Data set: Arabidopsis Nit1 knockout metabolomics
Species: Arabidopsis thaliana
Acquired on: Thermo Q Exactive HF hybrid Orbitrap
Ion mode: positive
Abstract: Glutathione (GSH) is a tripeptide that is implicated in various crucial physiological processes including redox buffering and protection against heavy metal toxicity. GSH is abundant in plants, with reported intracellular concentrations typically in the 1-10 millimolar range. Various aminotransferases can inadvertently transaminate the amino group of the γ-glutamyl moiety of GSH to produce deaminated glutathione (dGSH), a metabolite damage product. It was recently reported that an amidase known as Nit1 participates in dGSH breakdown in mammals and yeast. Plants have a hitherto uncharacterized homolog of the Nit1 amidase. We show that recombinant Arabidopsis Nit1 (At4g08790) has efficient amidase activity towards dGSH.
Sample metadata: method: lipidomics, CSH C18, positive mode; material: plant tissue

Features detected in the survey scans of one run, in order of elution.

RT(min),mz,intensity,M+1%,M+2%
3.45,1119.8548,1.5e6,101,-
3.45,175.1483,1.5e6,-,-
3.45,261.1487,1.4e6,-,-
3.45,121.0285,1.4e6,-,-
3.45,435.3217,1.2e6,32,-
3.45,411.3049,1.2e6,-,-
3.45,191.0705,1.1e6,-,-
3.45,333.2579,8.2e5,-,-
3.45,201.1640,7.2e5,-,-
3.45,267.2109,6.6e5,-,-
3.45,803.5443,6.5e5,-,-
3.45,349.2531,6.4e5,-,-
3.45,459.3220,6.2e5,-,-
3.45,133.1012,5.6e5,-,-
3.45,447.3471,5.5e5,-,-
3.45,138.3552,5.1e5,-,-
3.46,464.3735,7.4e5,-,-
3.46,593.4425,5.5e5,-,-
3.46,953.5815,6.4e5,-,-
3.46,792.5189,5.0e5,-,-
3.46,812.5449,3.9e5,-,-
3.47,214.1454,3.5e5,-,-
3.48,241.1801,1.3e6,-,-
3.48,883.4622,9.1e5,44,-
3.48,424.7941,6.2e5,-,-
3.48,214.1056,5.1e5,-,-
3.48,798.5646,3.6e6,47,-
3.48,770.5339,3.0e6,46,-
3.48,550.4173,1.4e6,-,-
3.48,472.4366,1.4e6,-,-
3.48,394.3682,1.1e6,34,-
3.48,377.2844,9.7e5,-,-
3.48,147.0654,9.0e5,-,-
3.48,877.4860,7.2e5,41,-
3.48,724.4917,6.8e5,63,-
3.48,444.4052,6.3e5,-,-
3.48,409.2725,4.4e5,-,-
3.48,885.5600,4.4e5,-,-
3.49,782.5413,1.9e6,-,-
3.49,848.5817,1.2e6,52,-
3.49,762.5178,1.2e6,-,-
3.49,614.4928,4.7e5,26,-
3.49,549.9184,3.2e5,-,-
3.50,855.5033,2.5e6,-,-
3.50,712.4924,1.6e6,35,-
3.50,214.1272,7.3e5,-,-
3.50,403.7707,4.8e5,-,-
3.50,730.5017,4.8e5,-,-
3.50,613.4829,4.6e5,-,-
3.50,181.1224,4.0e5,-,-
3.50,214.3782,3.4e5,-,-
3.50,754.5026,1.3e6,32,-
3.50,383.3313,1.1e6,23,-
3.50,468.4419,9.0e5,-,-
3.50,746.4977,8.7e5,39,-
3.50,814.5604,7.2e5,-,-
3.50,584.4210,7.2e5,-,-
3.50,461.3995,6.1e5,-,-
3.50,447.3265,5.4e5,-,-
3.50,823.5686,5.1e5,-,-
3.50,780.5191,4.4e5,-,-
3.50,527.4037,4.1e5,91,-
3.50,408.3841,3.9e5,-,-
3.50,836.5880,3.3e5,-,-
3.51,593.4573,3.4e6,42,-
3.51,774.5653,1.9e6,36,11
3.51,765.4720,1.4e6,49,20
3.51,298.3108,1.2e6,17,-
3.51,393.2908,7.1e5,-,-
3.51,427.7813,4.0e5,-,-
3.51,840.5396,3.3e5,-,-
3.52,557.4208,3.5e6,38,-
3.52,764.5324,3.0e6,54,16
3.52,335.2584,2.6e6,19,-
3.52,832.5710,2.6e6,44,-
3.52,337.2741,2.3e6,25,-
3.52,755.5359,2.0e6,-,-
3.52,306.2794,1.9e6,18,-
3.52,783.5659,1.9e6,47,-
3.52,304.2638,1.8e6,18,-
3.52,787.4534,1.7e6,47,12
3.52,720.4981,1.5e6,45,-
3.52,794.5350,1.2e6,49,-
3.52,763.5157,1.1e6,-,-
3.52,806.5350,1.1e6,-,-
3.52,816.5380,7.5e5,54,-
3.52,307.2273,6.5e5,-,-
3.52,824.5800,5.1e5,-,-
3.52,505.3901,4.8e5,54,-
3.52,441.3346,4.6e5,18,-
3.52,688.4998,3.8e5,-,-
3.52,854.5538,3.3e5,-,-
3.53,214.0803,1.2e6,-,-
3.53,216.0954,7.9e5,-,-
3.53,757.4295,6.0e5,-,-
3.53,1060.0967,3.4e5,-,-
3.53,813.5135,1.9e6,53,18
3.53,312.3265,1.1e6,21,-
3.53,800.5804,6.0e5,-,-
3.53,325.2209,5.7e5,-,-
3.54,301.1412,2.5e6,16,-
3.54,413.2666,2.0e6,25,-
3.54,415.3574,9.6e5,33,-
3.54,368.4255,6.7e5,-,-
3.54,728.4876,5.1e5,-,-
3.54,780.4815,3.9e5,-,-
3.55,758.4968,3.9e5,-,-
3.55,214.1480,3.2e5,-,-
3.56,409.3790,9.9e5,25,-
3.56,187.0618,8.2e5,-,-
3.56,479.3738,6.1e5,-,-
3.56,187.6235,1.1e6,-,-
3.56,187.6288,7.5e5,-,-
3.56,856.6060,5.1e5,43,-
3.56,187.8743,5.0e5,-,-
3.56,441.7965,4.4e5,51,-
3.57,335.2583,2.8e6,22,-
3.57,772.5501,1.1e6,55,-
3.57,884.6024,8.3e5,-,-
3.57,882.5846,5.5e5,-,-
3.57,729.4946,5.1e5,-,-
3.58,231.6419,3.0e6,17,-
3.58,954.6162,2.5e6,59,15
3.58,307.2270,2.4e6,21,-
3.58,231.6493,2.1e6,-,-
3.58,567.4413,1.7e6,29,-
3.58,231.8926,1.6e6,-,-
3.58,947.5135,1.5e6,58,24
3.58,953.5969,1.2e6,-,-
3.58,231.9001,1.1e6,-,-
3.58,816.5393,8.5e5,46,-
3.58,232.8805,7.8e5,-,-
3.58,782.5326,6.7e5,33,-
3.58,747.5039,6.5e5,69,-
3.58,764.5303,6.3e5,-,-
3.58,754.4988,5.9e5,-,-
3.58,232.8880,4.8e5,-,-
3.58,304.2095,4.6e5,-,-
3.58,233.1314,4.4e5,-,-
3.58,685.4410,4.0e5,-,-
3.59,431.3735,3.3e6,29,-
3.59,828.5385,1.5e6,44,15
3.59,297.2791,1.1e6,20,-
3.59,494.3845,4.8e5,-,-
3.59,970.6115,4.0e5,-,-
3.59,364.3577,1.6e6,17,-
3.59,788.5459,8.8e5,-,-
3.59,408.7735,8.7e5,39,-
3.60,453.3556,5.7e5,-,-
3.60,700.4934,4.7e5,-,-
3.61,436.3426,2.5e6,-,-
3.61,413.2667,2.4e6,-,-
3.61,473.3187,2.0e6,26,-
3.61,812.5059,1.7e6,51,-
3.61,794.5341,8.7e5,-,-
3.61,302.1449,5.9e5,-,-
3.61,490.3452,3.7e5,-,-
3.61,416.3376,3.7e5,-,-
3.61,585.4304,3.5e5,-,-
3.61,592.4583,1.0e6,33,-
3.61,324.3266,6.1e5,-,-
3.61,214.1056,5.0e5,-,-
3.61,280.2640,4.7e5,-,-
3.62,774.5657,3.6e6,47,12
3.62,595.4731,3.4e6,47,11
3.62,597.4135,2.1e6,43,11
3.62,163.1330,1.6e6,11,-
3.62,214.1020,1.2e6,-,-
3.62,395.3678,9.5e5,28,-
3.62,796.5478,7.4e5,59,-
3.62,567.4208,7.1e5,-,-
3.62,160.0230,5.1e5,-,-
3.62,1171.8373,4.6e5,60,-
3.62,756.5555,3.2e5,-,-
3.63,789.4692,3.3e6,45,11
3.63,845.5036,1.8e6,53,17
3.63,842.5548,1.2e6,43,-
3.63,840.5464,1.0e6,46,-
3.63,811.4547,9.0e5,46,-
3.63,694.5033,8.6e5,39,-
3.63,443.3504,5.2e5,40,-
3.63,385.3470,5.0e5,-,-
3.63,463.3790,4.9e5,-,-
3.64,708.4613,2.0e6,42,11
3.64,806.5087,1.7e6,48,12
3.64,730.4425,4.3e5,50,-
3.64,420.7735,6.5e5,41,-
3.64,414.2702,5.4e5,-,-
3.64,761.4970,3.7e5,-,-
3.65,762.5166,4.1e6,51,-
3.65,301.1413,2.9e6,-,-
3.65,955.5925,5.0e5,62,-
3.65,583.4366,4.6e5,39,-
3.66,680.5108,1.1e6,49,11
3.66,685.4666,4.8e5,-,-
3.66,790.5567,4.8e5,47,28
3.67,545.4574,1.7e6,34,-
3.67,822.5137,1.3e6,45,16
3.67,827.4700,1.0e6,47,-
3.67,805.4876,6.9e5,-,-
